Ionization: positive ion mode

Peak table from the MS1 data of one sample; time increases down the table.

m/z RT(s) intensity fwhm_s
782.851 433 3.7e3 3
266.167 433 2.7e3 4
781.555 433 1.1e4 6
502.260 433 9.7e3 4
751.394 433 8.8e3 3
893.558 433 7.7e3 4
632.430 433 5.2e3 5
830.561 433 5.1e3 8
244.654 433 4.3e3 3
254.154 433 3.9e3 4
300.290 433 3.4e3 3
723.501 433 3.2e3 3
472.341 433 3.2e3 3
969.596 434 2.1e4 3
550.281 434 1.8e4 2
450.332 434 1.4e4 3
931.649 434 1.3e4 2
534.301 434 1.1e4 4
567.271 434 8.1e3 4
261.646 434 7.7e3 4
513.262 434 5.7e3 3
987.569 434 5.1e3 3
423.285 434 4.5e3 3
975.611 434 4.1e3 3
294.618 434 4.0e3 4
991.575 434 3.9e3 3
496.284 434 3.3e3 3
926.551 434 2.9e3 3
744.563 434 2.8e3 7
716.593 434 2.6e3 2
634.229 434 2.6e3 4
312.324 434 1.8e4 3
488.536 434 1.7e4 3
448.318 434 1.7e4 3
253.649 434 1.6e4 4
467.938 434 1.5e4 3
392.290 434 1.1e4 3
477.314 434 9.3e3 3
506.294 434 8.7e3 4
265.166 434 6.9e3 4
463.250 434 6.8e3 4
271.616 434 5.5e3 4
953.622 434 5.2e3 3
732.552 434 4.8e3 13
504.777 434 4.5e3 3
561.252 434 4.4e3 4
425.301 434 4.3e3 3
552.295 434 3.4e3 3
723.492 434 2.9e3 5
736.936 434 2.8e3 3
479.246 434 2.7e3 3
484.250 434 1.8e4 4
799.543 434 4.2e3 5
274.168 434 3.7e3 4
563.271 434 3.6e3 3
447.282 434 3.3e3 4
766.570 434 3.2e3 5
865.522 434 3.0e3 4
753.515 435 3.5e3 3
733.402 435 9.6e3 3
741.532 435 3.4e3 5
379.283 435 5.7e3 3
401.268 435 4.5e3 3
473.299 435 4.0e3 3
273.663 435 3.6e3 2
507.333 435 3.4e3 2
274.673 436 8.2e3 4
850.555 436 3.3e3 10
104.106 436 1.6e4 4
485.111 436 1.2e4 3
388.391 436 5.9e3 3
445.117 436 2.7e3 3
496.340 437 4.1e3 4
273.917 438 2.8e3 3
751.411 439 7.6e3 3
265.646 439 6.5e3 3
265.650 439 6.9e3 4
530.292 439 4.7e3 3
492.572 439 3.5e3 2
487.247 439 4.1e3 3
338.340 439 3.0e3 12
437.194 440 3.2e3 16
263.237 440 6.7e3 3
355.283 440 4.5e3 8
559.390 440 2.7e3 4
337.271 440 6.2e3 3
377.265 440 6.2e3 3
439.235 440 5.8e3 3
558.386 440 4.0e3 3
245.227 440 3.5e3 3
319.196 440 2.8e3 4
536.407 441 1.6e4 3
733.407 441 2.7e3 3
279.233 441 7.6e3 3
437.190 441 3.4e3 5
317.179 441 3.0e3 3
335.149 441 2.7e3 3
559.382 441 2.6e3 6
413.270 441 5.9e3 28
311.254 441 2.9e3 3
733.397 441 2.8e3 2
229.139 442 4.0e3 9
552.329 442 3.4e3 10
337.104 442 2.9e3 30
399.769 442 1.4e4 37
184.985 442 9.7e3 30
340.393 442 6.1e3 4
326.305 442 5.4e3 5
344.261 443 5.3e3 4
516.383 443 2.8e3 7
166.107 443 2.6e3 7
504.344 443 4.6e3 15
145.954 443 2.9e3 20
493.316 443 1.5e4 2
217.104 443 6.9e3 8
143.959 443 6.9e3 21
538.341 443 2.8e3 17
118.121 444 2.1e4 20
400.271 444 6.0e3 16
186.981 444 3.9e3 20
201.975 444 2.8e3 48
280.098 444 2.6e3 4
478.326 444 9.9e3 29
472.364 444 4.0e3 13
751.394 444 3.5e3 2
735.415 445 2.2e4 3
496.339 445 1.4e4 3
428.335 445 5.4e3 30
229.139 445 4.0e3 3
149.081 445 4.0e3 31
518.325 445 3.0e3 2
372.272 446 4.1e3 32
538.386 446 1.2e4 3
514.326 446 1.1e4 4
494.356 446 5.1e3 3
744.564 447 3.9e3 6
560.372 447 4.9e3 3
493.319 447 1.7e4 2
452.170 448 2.8e3 3
351.217 448 1.7e4 3
778.536 448 1.6e4 8
435.180 448 9.0e3 3
782.851 448 3.8e3 5
540.343 448 3.5e3 3
247.167 448 3.4e3 16
717.414 448 3.1e3 2
497.151 448 2.8e3 3
382.165 448 2.7e3 3
723.499 448 2.6e3 16
768.566 448 7.8e3 10
293.224 448 5.6e3 3
754.534 448 5.3e3 10
453.157 448 3.2e3 4
794.588 449 3.4e3 10
480.345 449 1.5e4 3
639.283 449 5.6e3 8
562.424 449 7.3e3 4
603.535 449 4.9e3 24
229.139 449 4.3e3 4
645.299 449 3.6e3 12
359.241 449 3.0e3 20
320.147 449 2.8e3 3
679.417 450 4.2e3 3
341.303 450 1.6e4 12
491.274 450 2.6e3 3
280.098 450 8.0e3 4
151.033 450 5.2e3 1
255.946 450 5.1e3 2
319.196 450 5.1e3 2
132.055 450 3.1e3 1
507.503 450 2.6e3 3
583.322 451 2.1e4 10
565.312 451 1.1e4 11
472.359 451 3.6e3 5
256.263 451 1.2e4 4
407.255 451 8.2e3 10
217.104 451 5.5e3 5
546.486 451 5.2e3 7
753.522 451 4.6e3 21
342.308 451 3.5e3 13
766.547 451 3.3e3 4
166.106 451 2.7e3 10
727.568 451 2.3e4 8
400.272 451 4.8e3 12
850.554 451 3.9e3 11
229.142 452 4.2e3 3
378.297 452 4.1e3 4
133.063 452 3.6e3 98
352.177 452 8.2e3 3
280.095 452 3.0e3 7
237.219 453 1.7e4 3
311.150 453 8.0e3 2
219.210 453 5.8e3 3
334.205 453 3.7e3 3
293.177 453 2.7e3 3
318.223 453 2.6e3 3
755.493 453 9.9e3 2
781.397 453 3.1e3 2
721.190 454 2.2e4 2
742.775 454 2.0e4 2
